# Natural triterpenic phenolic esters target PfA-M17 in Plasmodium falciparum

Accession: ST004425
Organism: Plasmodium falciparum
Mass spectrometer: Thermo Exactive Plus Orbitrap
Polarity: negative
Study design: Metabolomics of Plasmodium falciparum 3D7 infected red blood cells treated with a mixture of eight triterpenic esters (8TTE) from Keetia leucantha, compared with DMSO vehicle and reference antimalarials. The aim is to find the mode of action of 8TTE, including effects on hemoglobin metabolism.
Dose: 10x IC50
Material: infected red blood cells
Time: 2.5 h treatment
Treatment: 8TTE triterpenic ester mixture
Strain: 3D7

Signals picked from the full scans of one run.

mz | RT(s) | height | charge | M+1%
343.260 | 1156 | 1.4e8 | 1 | 21
374.308 | 1156 | 7.6e6 | 1 | 22
593.381 | 1156 | 6.7e6 | 1 | 34
645.459 | 1156 | 8.2e6 | 1 | 39
358.204 | 1156 | 5.7e6 | 1 | 19
453.370 | 1156 | 5.7e6 | 1 | 31
348.265 | 1157 | 1.4e7 | 1 | 24
342.301 | 1157 | 1.0e7 | 1 | 19
579.401 | 1158 | 4.2e7 | 1 | 35
268.192 | 1158 | 1.8e7 | 1 | 17
328.213 | 1158 | 1.7e7 | 1 | 19
353.244 | 1158 | 1.4e7 | 1 | 20
595.505 | 1158 | 7.6e6 | 1 | 37
636.459 | 1158 | 5.8e6 | 1 | 38
310.203 | 1159 | 2.8e7 | 1 | 17
282.207 | 1159 | 5.3e7 | 1 | 18
593.417 | 1159 | 1.2e7 | 1 | 33
424.307 | 1159 | 5.6e6 | 1 | 27
342.229 | 1160 | 1.5e8 | 1 | 20
525.391 | 1160 | 2.6e7 | 1 | 33
509.359 | 1160 | 1.2e7 | 1 | 31
370.260 | 1160 | 5.8e6 | 1 | 21
565.422 | 1160 | 5.7e6 | 1 | 36
595.396 | 1160 | 2.2e7 | 1 | 35
318.184 | 1160 | 1.9e7 | 1 | 18
539.406 | 1160 | 1.4e7 | 1 | 32
597.412 | 1160 | 6.8e6 | 1 | 38
312.182 | 1161 | 4.1e7 | 1 | 17
256.192 | 1161 | 1.6e7 | 1 | 15
326.234 | 1162 | 9.9e6 | - | -
320.208 | 1163 | 8.3e6 | - | -
341.244 | 1164 | 6.7e7 | 1 | 19
360.239 | 1164 | 3.8e7 | 1 | 21
281.223 | 1164 | 1.6e7 | 1 | 18
265.228 | 1164 | 1.0e7 | 1 | 16
380.244 | 1165 | 7.1e6 | 1 | 23
609.521 | 1165 | 6.2e6 | 1 | 39
297.218 | 1165 | 6.0e6 | 1 | 19
300.218 | 1166 | 1.1e7 | 1 | 17
653.620 | 1166 | 1.4e7 | 1 | 46
326.306 | 1167 | 2.7e8 | 1 | 22
388.324 | 1167 | 2.6e7 | 1 | 22
387.327 | 1167 | 6.2e6 | 1 | 19
367.260 | 1168 | 2.8e8 | 1 | 22
735.527 | 1168 | 1.5e7 | 1 | 46
650.475 | 1168 | 9.3e6 | 1 | 38
252.160 | 1168 | 8.8e6 | 1 | 16
395.291 | 1169 | 1.0e7 | 1 | 23
330.228 | 1170 | 5.6e6 | 1 | 18
677.486 | 1171 | 1.7e7 | 1 | 40
383.255 | 1171 | 1.1e7 | 1 | 22
309.218 | 1172 | 2.9e7 | 1 | 18
369.239 | 1172 | 2.6e7 | 1 | 21
324.218 | 1172 | 9.4e6 | 1 | 20
326.234 | 1173 | 2.4e7 | 1 | 19
299.234 | 1173 | 1.8e7 | - | -
345.195 | 1173 | 7.6e6 | 1 | 17
394.260 | 1174 | 5.4e7 | 1 | 24
608.428 | 1174 | 9.8e6 | 1 | 35
310.202 | 1174 | 9.8e6 | 1 | 18
298.202 | 1175 | 6.2e7 | 1 | 18
334.239 | 1175 | 7.6e6 | 1 | 21
578.417 | 1175 | 6.0e6 | 1 | 36
256.192 | 1176 | 1.7e7 | 1 | 15
268.192 | 1177 | 1.5e8 | 1 | 17
537.391 | 1177 | 1.3e7 | 1 | 32
275.186 | 1178 | 7.7e6 | 1 | 16
337.286 | 1178 | 6.6e6 | 1 | 22
563.406 | 1178 | 1.7e7 | 1 | 31
359.255 | 1178 | 1.5e7 | 1 | 19
551.407 | 1178 | 1.4e7 | 1 | 33
340.213 | 1178 | 8.5e6 | 1 | 18
549.391 | 1178 | 6.0e6 | 1 | 31
354.228 | 1179 | 9.7e7 | 1 | 21
280.192 | 1179 | 3.7e7 | 1 | 17
251.153 | 1179 | 5.7e6 | 1 | 14
282.207 | 1180 | 1.6e8 | 1 | 17
342.228 | 1180 | 1.5e8 | 1 | 20
328.213 | 1181 | 1.0e7 | 1 | 19
409.343 | 1181 | 8.4e6 | 1 | 28
266.213 | 1181 | 2.4e7 | 1 | 19
609.521 | 1181 | 2.4e7 | 1 | 37
621.521 | 1181 | 1.5e7 | 1 | 39
326.306 | 1182 | 2.6e8 | 1 | 22
388.324 | 1182 | 3.1e7 | 1 | 22
653.620 | 1182 | 1.4e7 | 1 | 42
387.328 | 1182 | 7.6e6 | - | -
437.338 | 1183 | 1.7e7 | 1 | 29
453.370 | 1184 | 8.5e6 | 1 | 27
381.276 | 1186 | 1.8e7 | 1 | 22
254.213 | 1186 | 1.0e7 | 1 | 15
475.364 | 1186 | 6.3e6 | 1 | 29
439.318 | 1187 | 8.5e6 | 1 | 26
341.245 | 1187 | 1.8e7 | 1 | 20
385.271 | 1188 | 5.3e6 | 1 | 23
438.359 | 1189 | 7.1e6 | 1 | 25
351.265 | 1189 | 6.9e6 | 1 | 22
270.207 | 1190 | 1.2e7 | 1 | 16
332.244 | 1190 | 8.7e6 | 1 | 17
316.249 | 1191 | 8.4e6 | 1 | 18
394.260 | 1191 | 7.0e7 | 1 | 24
344.244 | 1191 | 1.5e7 | 1 | 19
312.218 | 1192 | 4.0e7 | 1 | 19
355.260 | 1193 | 6.4e6 | 1 | 19
360.239 | 1194 | 8.0e7 | 1 | 21
411.286 | 1195 | 1.3e7 | 1 | 25
582.449 | 1196 | 6.0e6 | 1 | 34
352.250 | 1196 | 5.9e6 | 1 | 21
336.201 | 1197 | 5.3e6 | 1 | 14
292.194 | 1197 | 1.1e7 | 1 | 14
461.360 | 1197 | 9.3e6 | 1 | 28
514.423 | 1198 | 5.4e6 | 1 | 31
343.260 | 1199 | 1.9e7 | 1 | 19
383.255 | 1199 | 5.5e6 | 1 | 21
282.207 | 1200 | 8.0e7 | 1 | 18
332.244 | 1200 | 8.2e6 | 1 | 19
357.240 | 1200 | 1.0e7 | 1 | 20
277.181 | 1200 | 9.1e6 | 1 | 18
546.428 | 1201 | 7.5e6 | 1 | 35
263.213 | 1201 | 2.1e7 | 1 | 17
340.249 | 1202 | 2.6e7 | 1 | 21
325.250 | 1204 | 1.1e8 | 1 | 19
265.229 | 1204 | 1.6e7 | 1 | 17
427.281 | 1204 | 5.3e6 | 1 | 24
328.213 | 1206 | 1.1e7 | 1 | 19
299.234 | 1206 | 1.9e7 | 1 | 18
324.218 | 1207 | 1.9e7 | 1 | 20
335.211 | 1207 | 5.7e6 | 1 | 14
368.244 | 1207 | 8.1e6 | 1 | 22
399.323 | 1209 | 7.1e6 | 1 | 24
425.302 | 1210 | 2.1e7 | 1 | 26
438.359 | 1210 | 1.5e7 | 1 | 28
351.265 | 1211 | 3.2e7 | 1 | 22
284.223 | 1211 | 1.8e7 | 1 | 18
371.328 | 1212 | 5.8e6 | 1 | 24
342.229 | 1213 | 3.9e7 | 1 | 19
279.208 | 1214 | 7.9e6 | 1 | 17
266.212 | 1216 | 9.1e6 | 1 | 16
326.234 | 1217 | 1.9e8 | 1 | 20
369.276 | 1217 | 2.0e7 | 1 | 21
359.255 | 1218 | 6.1e7 | 1 | 20
299.234 | 1218 | 2.3e7 | 1 | 17
413.302 | 1219 | 2.3e7 | 1 | 24
265.148 | 1220 | 2.5e7 | 1 | 13
397.271 | 1222 | 7.7e6 | 1 | 23
357.276 | 1224 | 2.1e7 | 1 | 21
392.245 | 1224 | 6.9e6 | 1 | 24
353.281 | 1224 | 6.1e6 | 1 | 20
346.260 | 1224 | 5.7e6 | 1 | 21
399.286 | 1224 | 2.5e7 | 1 | 23
339.265 | 1225 | 7.5e6 | 1 | 21
270.207 | 1229 | 4.3e7 | 1 | 16
423.323 | 1229 | 8.6e6 | 1 | 26
351.265 | 1232 | 1.1e7 | 1 | 21
344.244 | 1232 | 6.7e6 | 1 | 19
425.302 | 1232 | 5.8e6 | 1 | 26
357.276 | 1239 | 9.2e6 | 1 | 20
430.281 | 1239 | 6.8e6 | 1 | 26
413.302 | 1240 | 1.6e7 | 1 | 24
385.307 | 1242 | 3.6e7 | 1 | 23
412.271 | 1242 | 2.3e7 | 1 | 24
284.223 | 1243 | 6.1e6 | 1 | 17
523.375 | 1247 | 6.4e6 | 1 | 30
345.276 | 1249 | 6.5e7 | 1 | 20
441.333 | 1250 | 1.0e7 | 1 | 26
421.308 | 1252 | 5.3e6 | 1 | 26
428.313 | 1254 | 2.4e7 | 1 | 25
281.223 | 1257 | 1.1e7 | 1 | 17
467.349 | 1258 | 6.3e6 | 1 | 28
401.302 | 1260 | 2.1e7 | 1 | 23
377.258 | 1260 | 7.6e6 | 1 | 21
433.309 | 1261 | 5.4e6 | 1 | 22
371.292 | 1261 | 3.5e7 | 1 | 22
400.307 | 1261 | 7.2e6 | - | -
284.223 | 1263 | 4.9e7 | 1 | 17
354.265 | 1264 | 6.2e6 | 1 | 22
344.244 | 1266 | 8.0e6 | 1 | 19
337.286 | 1268 | 8.9e6 | 1 | 23
397.307 | 1268 | 2.0e7 | 1 | 25
415.318 | 1270 | 9.2e6 | 1 | 23
413.375 | 1270 | 1.2e7 | 1 | 26
283.239 | 1272 | 6.3e7 | 1 | 17
345.257 | 1272 | 5.7e6 | 1 | 19
263.165 | 1275 | 1.1e7 | 1 | 17
400.307 | 1276 | 2.8e7 | 1 | 24
270.207 | 1276 | 6.1e6 | 1 | 16
674.183 | 1277 | 1.0e7 | 1 | 43
467.349 | 1278 | 1.1e7 | 1 | 27
374.255 | 1282 | 6.2e6 | 1 | 22
413.375 | 1284 | 1.8e7 | 1 | 27
371.292 | 1285 | 6.0e6 | 1 | 22
397.307 | 1285 | 5.4e6 | 1 | 24
483.344 | 1285 | 7.0e6 | 1 | 30
272.223 | 1286 | 6.0e6 | 1 | 16
415.318 | 1288 | 9.2e7 | 1 | 25
355.297 | 1288 | 2.0e7 | 1 | 22
391.274 | 1288 | 1.8e7 | 1 | 21
427.390 | 1295 | 8.0e7 | 1 | 28
489.408 | 1295 | 1.5e7 | 1 | 26
413.375 | 1302 | 2.0e7 | 1 | 27
483.381 | 1303 | 6.0e6 | 1 | 28
284.223 | 1305 | 1.2e7 | 1 | 17
255.233 | 1310 | 1.2e7 | 1 | 18
427.390 | 1318 | 9.1e7 | 1 | 28
489.408 | 1318 | 1.8e7 | 1 | 26
400.307 | 1318 | 7.0e6 | 1 | 25
397.307 | 1319 | 9.2e6 | 1 | 24
415.318 | 1320 | 2.2e7 | 1 | 25
355.297 | 1320 | 6.6e6 | 1 | 21
401.339 | 1328 | 1.1e7 | 1 | 24
473.283 | 1330 | 1.2e7 | 1 | 30
345.276 | 1342 | 7.1e6 | 1 | 24
